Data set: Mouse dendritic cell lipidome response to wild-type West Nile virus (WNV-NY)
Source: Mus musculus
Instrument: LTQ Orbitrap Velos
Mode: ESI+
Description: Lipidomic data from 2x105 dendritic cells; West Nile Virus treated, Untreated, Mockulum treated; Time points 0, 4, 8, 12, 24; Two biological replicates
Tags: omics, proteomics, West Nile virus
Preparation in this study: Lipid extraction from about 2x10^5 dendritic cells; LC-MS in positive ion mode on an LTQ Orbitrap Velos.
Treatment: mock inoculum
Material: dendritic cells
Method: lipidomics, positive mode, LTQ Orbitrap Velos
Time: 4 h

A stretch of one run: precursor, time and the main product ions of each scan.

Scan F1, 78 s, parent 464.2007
183.217 3
214.052 3
228.993 12
258.015 100
275.243 2
345.229 5
377.289 4
401.091 4
404.368 3
405.330 3
407.089 5
419.340 18
422.360 3
432.295 4
435.254 58
436.076 7
438.993 2
441.991 5
446.296 12
447.268 18
456.138 3

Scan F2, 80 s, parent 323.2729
109.102 20
133.075 14
152.130 14
207.105 19
245.154 31
251.036 58
251.126 17
252.039 15
259.127 16
263.166 100
295.027 30
305.029 47
306.244 33

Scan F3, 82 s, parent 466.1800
99.052 3
121.116 3
199.235 3
225.151 5
259.056 3
296.110 3
306.178 3
327.208 6
328.048 3
338.832 2
370.010 2
374.351 3
380.919 12
385.133 4
388.326 4
394.944 9
403.390 6
420.431 2
421.436 15
424.434 4
427.816 2
434.269 12
436.196 4
437.085 2
448.121 22
449.128 100
457.206 7
457.817 6

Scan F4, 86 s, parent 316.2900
110.998 10
117.114 16
123.026 12
124.102 13
126.111 10
160.091 6
162.148 8
171.032 34
172.002 13
188.112 22
199.203 30
200.154 16
214.178 11
215.163 18
233.922 20
237.941 12
242.296 37
256.139 76
257.084 12
261.130 31
270.899 16
271.966 10
275.903 22
280.288 11
281.255 27
287.309 14
298.238 100
299.096 60
299.860 13

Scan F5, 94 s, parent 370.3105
181.196 4
184.217 5
192.123 4
199.135 8
200.228 8
208.162 23
218.182 10
220.099 5
231.173 13
273.238 4
277.078 4
281.314 9
282.195 7
285.052 5
292.254 7
293.282 9
294.928 16
307.195 26
310.288 10
311.056 9
313.894 6
321.174 4
323.329 15
328.224 22
329.280 11
332.324 9
334.249 100
335.167 47
339.222 4
347.342 10
350.115 4
352.187 95
353.225 33
355.298 5
359.331 15
360.120 4

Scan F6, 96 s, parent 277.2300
107.127 3
109.084 2
121.137 3
135.124 5
137.123 5
145.047 3
146.156 2
149.068 4
150.147 4
151.141 24
159.098 7
162.194 3
163.047 2
164.053 3
165.145 5
175.120 7
176.159 4
179.198 7
181.112 3
189.228 3
193.178 7
195.186 5
203.089 12
207.182 4
213.068 3
217.215 6
219.248 2
221.108 33
231.245 16
232.225 3
241.271 8
242.257 26
249.248 28
250.041 3
259.194 72
260.205 100

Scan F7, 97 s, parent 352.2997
101.044 17
102.094 9
123.116 22
194.175 12
207.111 24
238.302 8
240.159 8
249.097 32
254.272 14
264.016 19
270.077 7
276.340 8
277.127 11
278.101 23
282.105 25
289.202 56
289.861 12
291.210 22
291.986 13
294.278 56
296.152 36
307.358 43
308.260 11
316.101 21
317.239 34
320.192 42
321.283 25
325.127 13
334.217 100
335.202 61
336.276 23
337.034 4

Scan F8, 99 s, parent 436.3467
165.018 4
183.003 3
228.963 18
230.056 8
231.032 4
279.046 2
319.060 2
322.890 11
324.105 3
325.009 9
327.056 8
356.309 3
363.434 2
376.102 4
379.116 5
380.102 13
390.123 2
391.295 100
405.210 4
418.322 5
419.317 9
420.136 3
426.775 3
427.824 5

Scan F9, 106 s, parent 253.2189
85.121 2
97.120 7
119.103 2
127.123 14
135.138 2
147.066 2
151.189 4
155.049 11
175.062 16
176.946 5
179.152 4
189.167 3
191.179 3
193.108 2
195.059 7
197.148 11
199.113 9
207.116 10
211.251 9
217.229 54
225.177 5
235.270 100
238.193 3

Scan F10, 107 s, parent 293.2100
101.056 4
126.097 2
153.091 2
164.110 4
166.142 2
171.144 6
181.165 9
207.194 3
217.177 2
223.056 5
230.222 5
235.163 3
237.076 4
240.220 3
257.176 4
258.189 16
261.193 7
265.239 2
275.169 70
276.164 100
277.164 15
284.790 4
293.206 9

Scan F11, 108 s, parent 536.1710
93.027 3
149.046 62
150.828 3
167.057 25
177.080 4
221.087 9
223.065 11
225.045 8
239.097 6
281.053 44
299.064 100
307.096 4
321.392 3
341.018 8
344.978 29
359.030 14
415.039 24
417.893 3
437.741 4
447.299 3

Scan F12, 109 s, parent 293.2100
101.007 9
151.147 2
163.092 4
164.174 6
165.141 4
171.120 8
180.868 15
195.229 3
197.105 3
215.199 4
221.175 5
222.237 3
223.143 3
230.276 5
247.129 3
250.260 3
251.150 3
257.243 8
258.236 11
261.176 15
265.283 3
275.172 62
276.214 100

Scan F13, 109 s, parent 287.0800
97.005 3
98.985 7
125.001 11
160.978 16
162.974 6
177.069 100
222.971 11
224.967 20
287.083 93

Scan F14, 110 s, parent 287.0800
173.089 2
177.051 100
186.975 5
197.017 3
202.105 3
222.979 4
225.080 19
226.161 8
230.216 2
231.099 9
259.204 8
269.190 33
270.218 3

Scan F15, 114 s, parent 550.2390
119.910 4
181.009 6
261.236 3
280.013 3
319.935 10
327.374 4
331.144 20
338.351 3
355.357 2
369.224 56
387.187 8
388.188 5
393.182 4
401.096 3
415.090 6
430.444 2
433.156 9
455.201 2
461.223 2
462.327 3
466.036 5
467.927 3
487.252 11
490.170 6
491.180 5
493.353 7
494.320 57
497.333 3
505.226 9
506.204 8
518.422 5
519.503 2
527.949 4
532.302 100
533.223 13
534.288 7

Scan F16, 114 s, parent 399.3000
90.126 5
96.857 5
101.097 10
143.011 17
156.855 5
170.943 6
199.074 100
206.027 5
222.971 6
227.768 6
252.008 6
299.164 42
303.994 6
330.918 6
369.374 5

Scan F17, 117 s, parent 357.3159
87.091 2
113.122 9
115.043 49
133.056 29
169.193 3
172.012 3
227.119 11
243.170 3
245.179 100
246.092 2
254.290 3
262.163 3
265.086 20
268.996 7
269.996 5
276.111 6
284.332 3
285.273 2
287.089 4
293.236 5
294.293 12
298.097 4
299.205 3
300.227 6
301.156 7
312.162 85
314.129 3
321.035 9
324.207 2
325.123 16
339.076 16
340.098 24
341.119 7

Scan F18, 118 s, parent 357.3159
71.064 6
115.039 23
126.948 4
128.939 5
158.020 4
161.069 4
187.097 4
196.959 6
204.933 6
209.098 11
213.020 8
215.126 5
227.109 8
243.107 10
245.151 26
254.179 4
257.138 6
265.126 6
269.028 6
272.053 5
282.346 4
283.103 4
294.253 27
294.888 5
297.153 5
300.111 7
309.805 4
311.328 4
312.164 100
325.220 29
328.283 7
329.335 6
339.173 34
340.038 63
347.860 9
349.207 9

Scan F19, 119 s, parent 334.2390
157.162 4
161.105 12
164.084 9
167.158 9
169.999 4
174.113 12
178.088 6
180.073 4
194.117 16
215.137 6
218.176 5
235.200 8
248.251 5
254.976 20
256.062 8
263.094 6
271.258 12
272.123 6
274.238 7
275.033 3
289.123 13
292.177 5
293.258 5
296.316 4
299.140 6
302.167 11
303.144 8
306.114 12
316.301 42
317.291 100
325.236 15

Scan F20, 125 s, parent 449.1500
109.077 18
260.994 11
287.783 6
331.762 5
337.025 31
393.089 100
449.152 24

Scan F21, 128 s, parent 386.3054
120.092 6
135.104 5
156.123 4
204.091 4
213.943 4
217.172 14
243.093 5
253.197 5
255.186 4
258.213 3
265.154 5
269.026 4
272.902 6
276.276 100
284.097 4
287.151 14
294.234 23
295.983 9
297.261 6
305.229 6
308.322 8
312.794 5
315.088 8
323.250 57
325.173 7
327.255 8
329.900 20
331.125 29
337.155 5
341.293 84
342.038 3
351.383 11
352.004 4
355.231 8
368.173 41
369.182 55

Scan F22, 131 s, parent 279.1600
95.086 90
107.127 29
109.102 88
123.118 84
149.025 88
159.117 37
261.096 100
261.148 50
261.184 57
262.205 26
262.226 58

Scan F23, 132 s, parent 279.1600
131.138 6
135.131 2
141.186 4
141.983 2
149.101 42
151.150 2
156.931 3
161.159 3
165.181 5
167.030 28
177.207 2
191.174 2
197.211 4
203.255 4
205.035 100
209.142 11
217.178 4
222.188 4
223.167 20
233.209 9
234.276 2
237.164 3
243.300 22
251.182 7
261.176 78
262.307 17

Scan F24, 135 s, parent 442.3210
198.816 2
282.312 3
291.273 3
338.998 3
341.123 100
342.131 3
349.285 2
357.104 3
361.266 4
366.431 2
373.013 2
379.373 10
382.329 3
384.224 3
386.372 9
395.468 4
396.386 2
397.311 26
407.267 6
415.066 3
424.058 8
425.312 57

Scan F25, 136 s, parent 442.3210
185.086 3
285.179 8
291.184 2
323.327 5
327.760 4
341.123 100
341.996 3
379.253 19
386.170 5
387.137 4
397.129 27
398.050 4
415.127 4
420.382 3
424.131 15
425.356 36

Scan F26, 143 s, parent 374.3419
134.100 8
146.151 4
153.014 5
183.218 6
187.220 8
258.145 6
267.116 11
270.103 13
276.344 5
286.180 8
287.229 6
290.326 8
291.116 15
293.144 23
299.277 4
300.072 7
310.008 9
311.286 62
314.314 5
315.319 19
317.212 6
319.121 39
325.221 23
328.082 10
329.064 76
330.136 7
331.978 9
333.015 12
334.051 8
342.210 15
343.099 11
346.232 9
347.302 17
356.149 30
357.275 100
358.366 37

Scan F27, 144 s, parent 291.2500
125.150 2
133.037 9
137.095 7
156.055 3
157.090 4
163.142 4
165.174 4
169.140 2
177.083 7
178.100 5
179.182 18
189.088 4
191.013 3
197.083 6
221.027 72
229.055 12
231.140 7
233.155 2
235.098 2
246.181 3
247.186 3
249.123 7
255.278 4
256.207 5
257.273 3
259.076 12
261.906 3
263.280 27
264.105 6
273.207 100
274.226 58
275.258 28
277.192 10

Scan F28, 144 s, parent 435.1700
98.985 52
108.045 2
117.011 11
135.022 2
147.021 4
159.023 3
165.032 29
183.043 82
198.994 3
208.955 3
210.951 6
229.004 100
297.338 2
379.109 5
435.166 4

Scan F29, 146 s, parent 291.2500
84.895 4
133.122 4
136.845 3
149.162 8
151.182 28
151.863 4
154.078 2
170.006 4
177.148 2
189.078 4
193.204 3
203.116 7
205.233 3
207.255 3
217.113 4
220.190 2
221.077 62
224.147 3
227.143 2
229.248 10
231.089 18
232.050 3
234.270 7
245.235 25
247.178 7
249.035 3
249.916 3
255.277 12
256.142 5
259.079 18
263.135 4
273.188 100
274.217 66
275.254 22

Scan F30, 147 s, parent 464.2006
194.092 2
211.990 4
228.991 5
257.938 21
276.128 2
352.957 2
417.101 8
419.258 17
435.115 100
436.210 3
443.464 3
446.133 4
447.115 5
